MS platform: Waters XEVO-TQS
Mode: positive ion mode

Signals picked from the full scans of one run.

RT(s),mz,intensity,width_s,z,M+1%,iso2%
1160,131.933,1.0e7,272,-,-,-
1160,274.928,8.4e6,263,-,-,-
1160,181.668,5.8e6,127,-,-,-
1160,145.823,5.3e6,32,-,-,-
1160,206.951,5.2e6,123,-,-,-
1164,135.838,1.2e7,199,-,-,-
1164,274.864,6.9e6,329,-,-,-
1164,125.276,6.7e6,294,-,-,-
1164,165.601,5.8e6,146,-,-,-
1164,126.940,5.5e6,47,-,-,-
1164,98.137,5.1e6,38,-,-,-
1164,182.884,4.9e6,25,-,-,-
1164,166.882,4.8e6,117,-,-,-
1167,123.676,1.4e7,411,-,-,-
1167,278.640,6.4e6,380,-,-,-
1167,126.044,5.9e6,161,-,-,-
1170,131.613,6.0e6,247,-,-,-
1170,210.023,5.3e6,215,-,-,-
1170,209.767,5.2e6,209,-,-,-
1170,60.052,5.1e6,212,-,-,-
1170,60.116,4.5e6,79,-,-,-
1170,164.705,4.5e6,38,-,-,-
1170,353.914,4.5e6,60,-,-,-
1173,146.527,4.5e6,28,-,-,-
1173,226.409,4.5e6,63,-,-,-
1176,123.804,1.5e7,437,-,-,-
1176,124.764,8.4e6,304,-,-,-
1176,242.923,7.2e6,329,-,-,-
1176,345.657,6.4e6,424,-,-,-
1176,275.120,6.4e6,345,-,-,-
1176,126.108,4.7e6,196,-,-,-
1179,135.710,1.2e7,180,-,-,-
1179,149.791,1.0e7,244,-,-,-
1179,125.020,1.0e7,326,-,-,-
1179,121.756,8.6e6,395,-,-,-
1179,59.924,6.3e6,89,-,-,-
1179,114.011,5.4e6,89,-,-,-
1179,184.868,5.3e6,28,-,-,-
1179,166.690,5.2e6,32,-,-,-
1179,363.643,4.7e6,32,-,-,-
1179,154.592,4.6e6,41,-,-,-
1183,123.932,1.8e7,411,-,-,-
1183,124.316,1.2e7,386,-,-,-
1183,149.855,1.0e7,332,-,-,-
1183,124.892,9.4e6,323,-,-,-
1183,121.884,8.7e6,335,-,-,-
1186,278.960,7.3e6,459,-,-,-
1186,202.278,5.6e6,60,-,-,-
1186,149.023,5.2e6,25,-,-,-
1186,201.702,5.0e6,57,-,-,-
1186,209.703,5.0e6,28,-,-,-
1186,170.850,5.0e6,28,-,-,-
1186,313.013,4.7e6,196,-,-,-
1186,148.895,4.6e6,127,-,-,-
1189,166.946,6.0e6,142,-,-,-
1189,195.173,5.4e6,57,-,-,-
1192,135.774,1.2e7,190,-,-,-
1192,124.828,8.9e6,364,-,-,-
1192,192.933,4.9e6,28,-,-,-
1192,312.884,4.7e6,73,-,-,-
1195,124.380,6.3e6,320,-,-,-
1195,127.004,4.8e6,38,-,-,-
1198,149.727,8.4e6,380,-,-,-
1198,242.731,5.9e6,304,-,-,-
1202,167.074,5.6e6,177,-,-,-
1202,209.831,5.5e6,190,-,-,-
1202,279.984,5.0e6,73,-,-,-
1202,114.139,4.6e6,28,-,-,-
1202,242.603,4.5e6,73,-,-,-
1202,126.940,4.5e6,57,-,-,-
1202,313.205,4.5e6,41,-,-,-
1202,305.140,4.5e6,57,-,-,-
1205,123.868,1.6e7,437,-,-,-
1205,226.217,1.2e7,351,-,-,-
1205,210.151,5.6e6,278,-,-,-
1205,338.040,4.6e6,38,-,-,-
1205,125.852,4.5e6,92,-,-,-
1208,225.769,1.2e7,335,-,-,-
1208,242.795,6.9e6,351,-,-,-
1208,337.912,5.8e6,28,-,-,-
1208,312.949,5.7e6,101,-,-,-
1208,278.576,5.2e6,310,-,-,-
1208,190.885,5.0e6,28,-,-,-
1208,314.037,4.7e6,19,-,-,-
1211,150.111,9.9e6,301,-,-,-
1211,121.692,7.2e6,386,-,-,-
1211,243.308,6.0e6,240,-,-,-
1211,194.917,4.8e6,60,-,-,-
1211,202.982,4.7e6,22,-,-,-
1211,338.232,4.6e6,44,-,-,-
1214,122.012,1.1e7,348,-,-,-
1214,152.992,5.2e6,63,-,-,-
1214,194.853,4.7e6,22,-,-,-
1217,243.051,7.9e6,320,-,-,-
1217,242.987,6.8e6,373,-,-,-
1217,209.959,5.8e6,291,-,-,-
1217,275.248,5.4e6,323,-,-,-
1217,228.138,5.0e6,57,-,-,-
1221,226.345,8.4e6,370,-,-,-
1221,209.063,4.5e6,41,-,-,-
1221,304.755,4.5e6,19,-,-,-
1224,124.188,1.6e7,418,-,-,-
1224,149.599,7.2e6,278,-,-,-
1224,165.665,6.4e6,449,-,-,-
1224,274.672,6.0e6,339,-,-,-
1224,337.080,5.3e6,79,-,-,-
1224,166.882,5.2e6,57,-,-,-
1224,338.360,4.5e6,22,-,-,-
1227,274.736,7.1e6,351,-,-,-
1227,212.071,4.8e6,79,-,-,-
1227,145.695,4.7e6,76,-,-,-
1227,337.976,4.5e6,54,-,-,-
1230,346.233,7.5e6,399,-,-,-
1230,279.152,7.4e6,430,-,-,-
1230,167.138,5.1e6,38,-,-,-
1230,295.026,4.6e6,51,-,-,-
1233,363.963,6.1e6,231,-,-,-
1233,314.037,5.2e6,16,-,-,-
1233,184.996,4.9e6,152,-,-,-
1233,294.770,4.4e6,35,-,-,-
1236,121.820,8.6e6,307,-,-,-
1236,209.895,5.8e6,307,-,-,-
1236,113.947,4.6e6,19,-,-,-
1240,124.060,1.8e7,433,-,-,-
1240,146.015,5.6e6,183,-,-,-
1240,199.974,5.2e6,38,-,-,-
1240,167.842,5.1e6,47,-,-,-
1240,210.215,5.0e6,127,-,-,-
1243,192.101,5.0e6,32,-,-,-
1243,59.860,4.5e6,47,-,-,-
1246,124.636,6.4e6,291,-,-,-
1246,181.668,5.7e6,92,-,-,-
1246,181.604,4.9e6,73,-,-,-
1246,192.165,4.8e6,25,-,-,-
1246,207.143,4.7e6,28,-,-,-
1246,305.011,4.5e6,16,-,-,-
1246,166.818,4.4e6,76,-,-,-
1249,122.268,8.2e6,351,-,-,-
1252,242.859,8.1e6,373,-,-,-
1252,252.845,5.1e6,38,-,-,-
1252,313.973,4.7e6,35,-,-,-
1252,113.819,4.6e6,35,-,-,-
1255,184.740,5.1e6,35,-,-,-
1255,102.041,4.9e6,44,-,-,-
1255,223.977,4.8e6,13,-,-,-
1259,243.115,7.3e6,310,-,-,-
1259,155.232,6.2e6,380,-,-,-
1259,167.010,5.1e6,206,-,-,-
1259,184.868,5.1e6,47,-,-,-
1259,166.242,4.8e6,171,-,-,-
1262,124.252,1.5e7,418,-,-,-
1262,311.540,7.2e6,367,-,-,-
1262,274.800,6.7e6,364,-,-,-
1262,182.308,4.7e6,54,-,-,-
1262,312.884,4.6e6,51,-,-,-
1262,226.921,4.5e6,41,-,-,-
1265,226.281,1.1e7,332,-,-,-
1265,199.718,5.0e6,28,-,-,-
1265,153.056,4.7e6,51,-,-,-
1268,182.244,5.9e6,421,-,-,-
1268,225.513,4.8e6,85,-,-,-
1268,211.943,4.7e6,44,-,-,-
1268,166.946,4.6e6,25,-,-,-
1271,209.831,5.3e6,95,-,-,-
1271,185.124,5.2e6,127,-,-,-
1271,126.108,4.7e6,19,-,-,-
1271,217.000,4.6e6,28,-,-,-
1274,243.244,7.4e6,301,-,-,-
1274,194.981,5.5e6,70,-,-,-
1274,101.785,5.4e6,19,-,-,-
1274,364.027,5.0e6,41,-,-,-
1274,211.815,4.8e6,51,-,-,-
1277,332.663,6.7e6,111,-,-,-
1277,145.759,5.9e6,165,-,-,-
1281,252.653,5.3e6,32,-,-,-
1284,121.628,6.1e6,297,-,-,-
1284,242.603,5.5e6,57,-,-,-
1287,252.973,5.7e6,114,-,-,-
1287,210.023,5.4e6,161,-,-,-
1287,180.451,4.9e6,28,-,-,-
1287,192.037,4.5e6,32,-,-,-
1290,225.577,7.7e6,380,-,-,-
1290,203.110,6.8e6,66,-,-,-
1290,145.887,6.4e6,161,-,-,-
1290,208.935,5.8e6,54,-,-,-
1290,145.823,5.5e6,70,-,-,-
1290,211.751,4.9e6,47,-,-,-
1290,168.034,4.9e6,47,-,-,-
1293,310.132,5.7e6,101,-,-,-
1293,253.037,5.5e6,38,-,-,-
1293,206.823,5.2e6,47,-,-,-
1296,312.436,5.8e6,256,-,-,-
1296,217.064,5.0e6,44,-,-,-
1300,181.604,6.2e6,22,-,-,-
1300,207.143,5.6e6,28,-,-,-
1300,216.680,5.2e6,16,-,-,-
1303,211.303,6.5e6,41,-,-,-
1303,360.251,4.5e6,28,-,-,-
1303,203.622,4.5e6,22,-,-,-
1309,199.526,4.9e6,28,-,-,-
1312,243.179,8.0e6,316,-,-,-
1312,207.015,5.8e6,240,-,-,-
1312,145.695,4.5e6,22,-,-,-
1315,225.513,6.3e6,22,-,-,-
1315,146.207,5.6e6,70,-,-,-
1315,174.755,5.2e6,35,-,-,-
1315,165.537,4.5e6,38,-,-,-
1319,146.463,6.6e6,98,-,-,-
1319,144.415,6.0e6,73,-,-,-
1322,211.751,5.8e6,47,-,-,-
1322,363.771,5.7e6,22,-,-,-
1322,174.691,5.4e6,22,-,-,-
1322,206.951,5.0e6,136,-,-,-
1322,363.963,4.8e6,22,-,-,-
1325,184.932,5.9e6,120,-,-,-
1325,165.601,5.9e6,183,-,-,-
1325,140.702,4.6e6,41,-,-,-
1328,146.079,6.3e6,174,-,-,-
1328,217.192,5.8e6,25,-,-,-
1331,102.041,6.7e6,199,-,-,-
1331,210.087,5.7e6,240,-,-,-
1331,101.657,4.6e6,25,-,-,-
1334,146.143,7.1e6,152,-,-,-
1334,227.497,5.9e6,22,-,-,-
1338,101.785,6.7e6,123,-,-,-
1338,101.849,6.3e6,183,-,-,-
1338,147.231,5.2e6,25,-,-,-
1338,175.139,5.2e6,63,-,-,-
1338,90.264,5.1e6,16,-,-,-
1341,101.977,7.1e6,152,-,-,-
1344,146.527,6.3e6,234,-,-,-
1344,312.436,4.8e6,25,-,-,-
1347,101.721,7.9e6,101,-,-,-
1347,81.751,7.4e6,177,-,-,-
1347,203.622,5.8e6,32,-,-,-
1347,211.815,5.5e6,117,-,-,-
1347,184.612,4.7e6,41,-,-,-
1347,124.700,4.7e6,22,-,-,-
1347,304.115,4.5e6,32,-,-,-
1347,332.727,4.4e6,38,-,-,-
1350,81.303,9.2e6,231,-,-,-
1350,97.561,4.8e6,25,-,-,-
1353,81.367,1.1e7,152,-,-,-
1353,165.729,8.0e6,443,-,-,-
1353,166.114,7.6e6,449,-,-,-
1353,124.764,5.0e6,51,-,-,-
1353,154.528,4.7e6,70,-,-,-
1353,344.761,4.5e6,32,-,-,-
1357,209.959,5.7e6,16,-,-,-
1357,208.935,5.1e6,19,-,-,-
1357,216.744,5.1e6,98,-,-,-
1360,185.060,6.9e6,183,-,-,-
1363,102.169,7.0e6,177,-,-,-
1363,149.663,6.4e6,82,-,-,-
1363,217.192,5.8e6,79,-,-,-
1363,149.599,5.2e6,35,-,-,-
1366,81.559,9.7e6,190,-,-,-
1366,102.105,7.2e6,183,-,-,-
1366,81.046,6.6e6,142,-,-,-
1366,101.593,5.4e6,38,-,-,-
1366,135.966,4.9e6,16,-,-,-
1369,123.548,6.4e6,367,-,-,-
1369,274.992,5.6e6,19,-,-,-
1369,142.302,5.5e6,79,-,-,-
1369,274.672,4.8e6,16,-,-,-
1372,81.495,8.6e6,225,-,-,-
1372,81.175,8.4e6,231,-,-,-
1372,81.111,7.5e6,152,-,-,-
1372,209.831,5.9e6,32,-,-,-
1372,97.625,5.6e6,101,-,-,-
1372,275.056,5.0e6,38,-,-,-
1372,253.165,4.6e6,51,-,-,-
1376,81.431,8.8e6,209,-,-,-
1376,101.913,6.9e6,168,-,-,-
1376,166.242,5.7e6,57,-,-,-
1376,167.778,4.9e6,47,-,-,-
1379,345.017,4.8e6,28,-,-,-
1382,142.878,5.4e6,108,-,-,-
1385,81.687,8.7e6,190,-,-,-
1385,124.700,6.3e6,54,-,-,-
1385,144.415,6.3e6,114,-,-,-
1385,125.276,6.1e6,22,-,-,-
1385,200.358,5.9e6,70,-,-,-
1385,184.740,5.1e6,92,-,-,-
1385,140.638,4.8e6,32,-,-,-
1388,81.239,8.4e6,212,-,-,-
1388,145.823,5.1e6,79,-,-,-
1388,312.436,4.5e6,22,-,-,-
1391,143.071,5.0e6,19,-,-,-
1391,150.303,4.9e6,41,-,-,-
1395,141.150,5.6e6,44,-,-,-
1395,243.115,5.5e6,82,-,-,-
1395,147.231,4.6e6,22,-,-,-
1398,338.168,9.8e6,28,-,-,-
1398,338.040,9.4e6,25,-,-,-
1398,338.232,9.3e6,32,-,-,-
1398,338.424,8.5e6,16,-,-,-
1398,338.296,7.9e6,25,-,-,-
1398,337.912,7.8e6,22,-,-,-
1398,338.104,7.4e6,25,-,-,-
1398,337.784,7.1e6,22,-,-,-
1398,337.848,6.9e6,25,-,-,-
1398,184.676,5.8e6,108,-,-,-
1398,140.382,5.6e6,38,-,-,-
1398,142.750,5.3e6,47,-,-,-
1398,143.007,5.1e6,108,-,-,-
1398,145.695,4.6e6,60,-,-,-
1401,338.360,8.4e6,22,-,-,-
1401,209.895,5.8e6,54,-,-,-
1401,229.034,4.8e6,38,-,-,-
1401,158.369,4.7e6,57,-,-,-
1401,145.759,4.6e6,35,-,-,-
1404,145.887,5.8e6,76,-,-,-
1404,337.720,5.8e6,25,-,-,-
1404,344.953,5.1e6,60,-,-,-
1407,337.976,9.4e6,28,-,-,-
1407,164.641,5.7e6,231,-,-,-
1407,186.724,4.7e6,85,-,-,-
1410,174.563,6.8e6,25,-,-,-
1410,216.808,5.9e6,183,-,-,-
1410,202.342,5.4e6,22,-,-,-
1410,183.396,5.3e6,60,-,-,-
1410,101.657,4.7e6,41,-,-,-
1410,333.367,4.6e6,28,-,-,-
1410,211.687,4.5e6,41,-,-,-
1414,158.689,5.2e6,28,-,-,-
1414,344.825,4.5e6,25,-,-,-
1417,158.945,5.1e6,38,-,-,-
1417,332.791,4.9e6,41,-,-,-
1420,228.970,5.2e6,108,-,-,-
1420,81.046,5.1e6,16,-,-,-
1420,207.015,5.0e6,25,-,-,-
1420,146.207,4.5e6,22,-,-,-
1420,274.928,4.5e6,25,-,-,-
1423,142.814,5.6e6,22,-,-,-
1423,146.015,5.5e6,41,-,-,-
1423,167.906,5.3e6,57,-,-,-
1423,102.233,5.3e6,25,-,-,-
1423,242.731,5.3e6,47,-,-,-
1426,142.943,5.1e6,92,-,-,-
1429,167.970,5.1e6,35,-,-,-
1433,332.919,5.7e6,19,-,-,-
1433,332.855,5.5e6,32,-,-,-
1433,101.977,5.0e6,32,-,-,-
1433,164.577,4.8e6,57,-,-,-
1439,181.604,5.2e6,32,-,-,-
1439,202.342,4.5e6,32,-,-,-
1442,209.831,6.2e6,54,-,-,-
1442,346.233,5.5e6,79,-,-,-
1442,209.959,4.5e6,32,-,-,-
1445,125.212,4.6e6,35,-,-,-
1451,345.593,4.7e6,22,-,-,-
1455,142.686,4.7e6,32,-,-,-
1458,252.717,5.9e6,202,-,-,-
1458,210.087,4.7e6,41,-,-,-
1461,204.198,5.2e6,79,-,-,-
1467,345.081,5.2e6,38,-,-,-
1474,303.987,5.3e6,38,-,-,-
1474,216.616,4.4e6,35,-,-,-
1483,228.330,4.7e6,25,-,-,-
